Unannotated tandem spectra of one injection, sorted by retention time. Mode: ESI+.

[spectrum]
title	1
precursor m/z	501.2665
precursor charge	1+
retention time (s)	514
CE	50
MZ,int %
86.060,100
86.097,95
86.942,32
108.881,27
120.081,44
123.895,30
143.082,57
171.077,94
311.328,28
343.351,32

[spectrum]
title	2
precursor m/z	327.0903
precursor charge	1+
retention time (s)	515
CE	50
MZ,int %
108.150,28
108.930,31
114.055,28
327.090,100

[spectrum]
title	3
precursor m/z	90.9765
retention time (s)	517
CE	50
MZ,int %
45.053,100
46.788,68
55.792,70
70.546,63
77.402,59

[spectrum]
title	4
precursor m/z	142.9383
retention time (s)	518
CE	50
MZ,int %
44.049,35
70.065,41
72.081,100
86.096,54
132.859,31

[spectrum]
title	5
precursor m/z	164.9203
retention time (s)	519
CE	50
MZ,int %
91.054,25
95.049,68
119.050,49
123.044,100
164.920,22

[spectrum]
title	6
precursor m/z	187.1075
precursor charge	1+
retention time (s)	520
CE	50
MZ,int %
70.065,100
187.108,3

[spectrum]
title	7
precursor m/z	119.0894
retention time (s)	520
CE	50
MZ,int %
56.058,30
72.081,33
73.084,100
103.055,23

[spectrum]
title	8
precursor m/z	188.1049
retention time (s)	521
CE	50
MZ,int %
70.065,100
71.068,88

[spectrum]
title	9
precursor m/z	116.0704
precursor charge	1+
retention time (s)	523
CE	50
MZ,int %
70.065,100
116.070,21

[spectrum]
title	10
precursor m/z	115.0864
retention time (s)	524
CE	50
MZ,int %
70.065,100
115.086,9

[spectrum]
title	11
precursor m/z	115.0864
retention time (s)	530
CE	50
MZ,int %
70.065,100
115.087,9

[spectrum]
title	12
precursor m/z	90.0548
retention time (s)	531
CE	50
MZ,int %
44.049,100
90.055,6

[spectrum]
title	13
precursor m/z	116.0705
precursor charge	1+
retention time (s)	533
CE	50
MZ,int %
70.065,100
116.071,23

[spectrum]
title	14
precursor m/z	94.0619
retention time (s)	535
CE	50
MZ,int %
43.053,4
47.053,100
75.945,4
94.065,10

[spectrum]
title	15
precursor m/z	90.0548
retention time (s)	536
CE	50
MZ,int %
44.049,100
90.055,5

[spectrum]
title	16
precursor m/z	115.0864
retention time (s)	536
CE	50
MZ,int %
70.065,100
115.086,11

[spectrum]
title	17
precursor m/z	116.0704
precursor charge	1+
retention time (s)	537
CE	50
MZ,int %
70.065,100
116.070,21

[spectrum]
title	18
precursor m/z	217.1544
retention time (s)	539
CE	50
MZ,int %
70.065,100

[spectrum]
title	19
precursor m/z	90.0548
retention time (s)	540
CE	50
MZ,int %
44.049,100
90.055,5

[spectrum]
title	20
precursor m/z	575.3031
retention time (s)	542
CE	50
MZ,int %
70.065,100
84.082,23
98.630,24
130.726,28
187.109,27
228.410,50

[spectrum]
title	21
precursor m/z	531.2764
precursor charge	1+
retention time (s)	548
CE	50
MZ,int %
70.065,87
72.081,18
74.204,14
157.566,14
212.716,15
228.311,15
228.411,100
228.456,27
264.866,17

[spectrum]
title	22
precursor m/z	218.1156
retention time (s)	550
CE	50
MZ,int %
70.065,100
71.068,71

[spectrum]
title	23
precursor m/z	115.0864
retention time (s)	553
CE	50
MZ,int %
70.065,100
115.086,11

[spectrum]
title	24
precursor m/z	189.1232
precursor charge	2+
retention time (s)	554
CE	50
MZ,int %
55.054,4
56.050,6
68.049,18
68.314,4
71.068,4
72.081,37
77.496,4
81.913,4
84.081,6
86.060,100
86.096,47
118.086,9
118.350,4
120.081,6
126.092,7
172.097,7
228.417,19
329.861,4

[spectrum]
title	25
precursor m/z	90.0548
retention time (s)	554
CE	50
MZ,int %
44.049,100
90.055,5

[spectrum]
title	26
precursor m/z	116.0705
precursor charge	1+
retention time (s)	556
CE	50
MZ,int %
70.065,100
116.071,21

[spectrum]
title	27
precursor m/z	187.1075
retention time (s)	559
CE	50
MZ,int %
44.555,4
44.788,3
52.482,4
61.402,3
70.065,100
72.081,6
84.152,3
104.246,4
116.070,6
184.475,4

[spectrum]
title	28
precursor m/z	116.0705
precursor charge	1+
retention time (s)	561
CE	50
MZ,int %
70.065,100
116.071,22

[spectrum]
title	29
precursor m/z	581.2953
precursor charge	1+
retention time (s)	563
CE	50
MZ,int %
70.065,28
109.474,11
134.754,10
228.398,50
228.430,100

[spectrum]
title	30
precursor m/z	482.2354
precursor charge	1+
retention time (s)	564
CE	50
MZ,int %
70.065,37
86.437,16
202.607,22
222.543,17
228.410,100
478.674,17

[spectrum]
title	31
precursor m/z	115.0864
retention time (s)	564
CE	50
MZ,int %
70.065,100
115.086,10

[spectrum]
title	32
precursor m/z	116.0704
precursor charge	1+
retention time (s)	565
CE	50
MZ,int %
70.065,100
116.071,21

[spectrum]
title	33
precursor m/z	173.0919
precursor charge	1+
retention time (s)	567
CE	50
MZ,int %
70.065,100
173.092,5

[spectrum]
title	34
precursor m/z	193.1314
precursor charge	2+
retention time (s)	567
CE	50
MZ,int %
60.056,5
70.065,100
86.096,17
90.785,3
116.071,4
175.119,14
228.423,30
288.203,7

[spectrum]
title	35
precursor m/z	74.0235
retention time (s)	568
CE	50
MZ,int %
44.049,5
56.049,100
57.033,47
74.024,4

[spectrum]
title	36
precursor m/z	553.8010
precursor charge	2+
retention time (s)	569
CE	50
MZ,int %
115.087,8
127.087,16
143.118,28
155.082,13
173.054,5
187.108,14
207.798,6
228.417,100
239.142,6
264.654,6
269.315,5
372.742,6
454.405,6
835.476,15
936.495,11

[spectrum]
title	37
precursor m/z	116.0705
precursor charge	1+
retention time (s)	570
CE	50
MZ,int %
70.065,100
116.071,21

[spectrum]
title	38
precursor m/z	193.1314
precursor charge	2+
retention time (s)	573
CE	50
MZ,int %
60.056,3
70.065,100
86.096,18
158.092,4
175.119,15
228.405,11
228.438,6
288.203,8

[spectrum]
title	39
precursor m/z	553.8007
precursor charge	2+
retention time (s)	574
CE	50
MZ,int %
115.087,12
127.087,43
143.118,60
155.081,39
183.151,10
187.108,33
191.772,8
197.102,8
228.417,100
244.127,9
275.841,9
352.524,8
476.790,8
519.051,8
835.481,20
920.485,10
936.491,21
937.507,9

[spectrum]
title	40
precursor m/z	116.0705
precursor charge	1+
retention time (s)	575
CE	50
MZ,int %
70.065,100
116.071,23

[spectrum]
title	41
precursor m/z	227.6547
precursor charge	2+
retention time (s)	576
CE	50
MZ,int %
70.065,100
84.081,16
86.096,7
129.102,5
130.086,5
147.113,6
183.149,9
244.165,7

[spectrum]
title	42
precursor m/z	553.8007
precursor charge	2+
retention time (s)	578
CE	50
MZ,int %
115.087,20
127.087,85
128.819,21
136.074,18
143.118,100
155.082,66
183.151,22
187.108,69
228.398,28
228.429,66
274.772,16
329.158,19
363.201,17
424.233,17
822.922,19
835.479,39
920.500,21
936.492,45

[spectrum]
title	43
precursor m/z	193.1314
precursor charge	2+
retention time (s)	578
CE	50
MZ,int %
60.056,6
70.065,100
86.096,18
91.054,3
119.049,4
136.076,12
175.119,13
228.396,5
228.428,16
288.204,7

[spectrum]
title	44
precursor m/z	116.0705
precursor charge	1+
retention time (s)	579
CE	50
MZ,int %
70.065,100
116.071,23

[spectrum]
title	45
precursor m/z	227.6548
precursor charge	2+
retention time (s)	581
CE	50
MZ,int %
70.065,100
84.081,15
86.096,6
129.102,4
130.086,4
147.113,5
183.149,8
244.165,7

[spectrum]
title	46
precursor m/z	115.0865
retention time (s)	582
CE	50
MZ,int %
70.065,100
115.086,10

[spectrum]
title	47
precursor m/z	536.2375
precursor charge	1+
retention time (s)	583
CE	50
MZ,int %
70.065,70
84.081,29
97.261,12
176.505,14
228.369,19
228.420,100
228.471,18

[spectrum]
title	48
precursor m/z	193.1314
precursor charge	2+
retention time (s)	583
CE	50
MZ,int %
60.056,6
70.065,100
86.096,16
116.071,5
136.076,3
175.119,15
288.203,10

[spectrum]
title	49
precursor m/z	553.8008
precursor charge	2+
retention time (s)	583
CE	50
MZ,int %
115.087,34
127.087,69
143.118,99
155.081,58
187.108,63
228.405,100
228.435,45
248.075,21
835.476,58
936.489,70

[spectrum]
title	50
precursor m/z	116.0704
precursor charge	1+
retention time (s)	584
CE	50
MZ,int %
70.065,100
116.071,23

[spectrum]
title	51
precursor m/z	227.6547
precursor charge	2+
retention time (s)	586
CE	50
MZ,int %
70.065,100
84.081,15
86.096,6
129.102,5
130.086,4
147.113,6
183.149,8
244.165,7

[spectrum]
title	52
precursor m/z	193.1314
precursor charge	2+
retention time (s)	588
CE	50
MZ,int %
60.056,5
70.065,100
86.096,16
116.071,4
158.092,3
175.119,14
228.406,3
288.203,10

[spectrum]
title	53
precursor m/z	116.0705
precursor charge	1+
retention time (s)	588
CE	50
MZ,int %
70.065,100
116.070,22

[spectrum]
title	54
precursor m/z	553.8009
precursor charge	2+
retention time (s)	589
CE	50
MZ,int %
115.086,20
127.086,73
143.118,100
155.081,72
164.376,15
183.148,27
183.218,15
187.109,53
197.103,17
218.618,15
228.417,93
271.933,15
382.452,16
396.111,15
645.704,21
835.488,20
936.486,37
1045.582,17

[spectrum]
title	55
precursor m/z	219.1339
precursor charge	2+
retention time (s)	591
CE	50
MZ,int %
56.050,22
60.044,42
70.029,19
70.065,9
72.081,32
74.060,100
86.096,43
95.060,10
102.393,5
118.086,10
126.055,6
132.102,13
173.129,10
183.153,5
228.402,32
228.435,25
264.992,7
302.831,6

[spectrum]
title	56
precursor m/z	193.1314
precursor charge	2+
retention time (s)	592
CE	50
MZ,int %
60.056,5
70.065,100
86.096,17
116.071,4
175.119,15
288.203,10

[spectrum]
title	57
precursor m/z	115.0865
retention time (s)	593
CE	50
MZ,int %
70.065,100
97.076,3
115.086,10

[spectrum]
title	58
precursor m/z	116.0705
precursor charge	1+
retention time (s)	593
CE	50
MZ,int %
70.065,100
116.070,21

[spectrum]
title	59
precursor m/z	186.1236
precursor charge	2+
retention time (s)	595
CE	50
MZ,int %
60.056,5
70.065,100
72.081,18
116.070,4
175.119,13
228.424,4
274.187,11

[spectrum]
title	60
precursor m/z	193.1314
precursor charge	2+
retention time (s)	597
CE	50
MZ,int %
70.065,100
86.097,17
116.070,5
175.119,14
228.400,16
228.432,21
288.203,9

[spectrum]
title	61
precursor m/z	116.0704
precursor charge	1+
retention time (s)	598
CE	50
MZ,int %
70.065,100
116.070,22

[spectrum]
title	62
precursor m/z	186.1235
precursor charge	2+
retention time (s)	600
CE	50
MZ,int %
60.056,5
70.065,100
72.081,17
116.070,5
158.093,4
175.119,13
228.404,3
274.187,9

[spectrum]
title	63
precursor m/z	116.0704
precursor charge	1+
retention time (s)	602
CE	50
MZ,int %
70.065,100
116.070,22

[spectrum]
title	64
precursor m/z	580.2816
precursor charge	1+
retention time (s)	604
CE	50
MZ,int %
72.081,50
96.577,14
126.313,16
159.113,30
223.430,14
228.409,100
350.715,15

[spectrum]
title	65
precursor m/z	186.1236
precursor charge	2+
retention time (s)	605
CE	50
MZ,int %
55.054,4
56.900,5
70.065,100
71.069,4
72.081,23
85.040,6
112.087,5
116.071,5
140.143,6
175.119,14
228.417,49
274.189,12

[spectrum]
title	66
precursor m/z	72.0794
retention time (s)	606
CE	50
MZ,int %
55.054,100
57.057,15
72.081,90

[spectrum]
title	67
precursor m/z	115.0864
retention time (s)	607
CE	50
MZ,int %
70.065,100
97.076,3
115.086,7

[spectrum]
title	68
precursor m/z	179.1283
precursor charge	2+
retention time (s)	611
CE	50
MZ,int %
70.065,100
71.069,3
84.081,32
86.096,22
129.103,7
130.086,16
147.112,15
228.424,24

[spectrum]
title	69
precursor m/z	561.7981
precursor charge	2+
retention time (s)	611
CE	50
MZ,int %
127.087,43
143.081,38
143.118,100
187.109,56
228.425,50
249.474,32
355.739,27
851.479,45
952.467,39

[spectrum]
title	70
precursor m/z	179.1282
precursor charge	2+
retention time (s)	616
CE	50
MZ,int %
64.202,11
70.065,100
82.000,11
84.081,31
86.096,26
138.396,12
145.578,12
154.679,11
198.387,13
228.410,72
228.440,26
241.513,17
353.817,12

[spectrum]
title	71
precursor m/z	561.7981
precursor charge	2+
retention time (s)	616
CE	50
MZ,int %
127.087,18
143.118,38
155.082,19
170.291,14
187.109,17
221.292,14
228.406,100
228.438,39
321.937,13
646.135,12
851.455,17
952.498,15

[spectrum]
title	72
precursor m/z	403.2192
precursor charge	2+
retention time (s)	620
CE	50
MZ,int %
110.097,44
113.071,13
128.143,12
129.103,49
155.118,100
178.685,15
195.113,14
207.113,20
225.123,37
228.410,65
228.457,13
260.163,22
274.067,12
359.232,16

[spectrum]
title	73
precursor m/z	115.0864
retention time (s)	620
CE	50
MZ,int %
70.065,100
115.087,9

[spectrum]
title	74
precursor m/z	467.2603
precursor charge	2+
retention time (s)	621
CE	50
MZ,int %
99.714,12
110.071,62
111.361,12
155.118,43
156.077,55
157.944,10
174.646,10
228.423,100
251.178,12
585.753,11

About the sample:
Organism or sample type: Escherichia coli
Instrument: Thermo Orbitrap Exploris 240
Dose: 4x MIC
Time: 4 h
Strain: clinical isolate
Material: culture supernatant
Data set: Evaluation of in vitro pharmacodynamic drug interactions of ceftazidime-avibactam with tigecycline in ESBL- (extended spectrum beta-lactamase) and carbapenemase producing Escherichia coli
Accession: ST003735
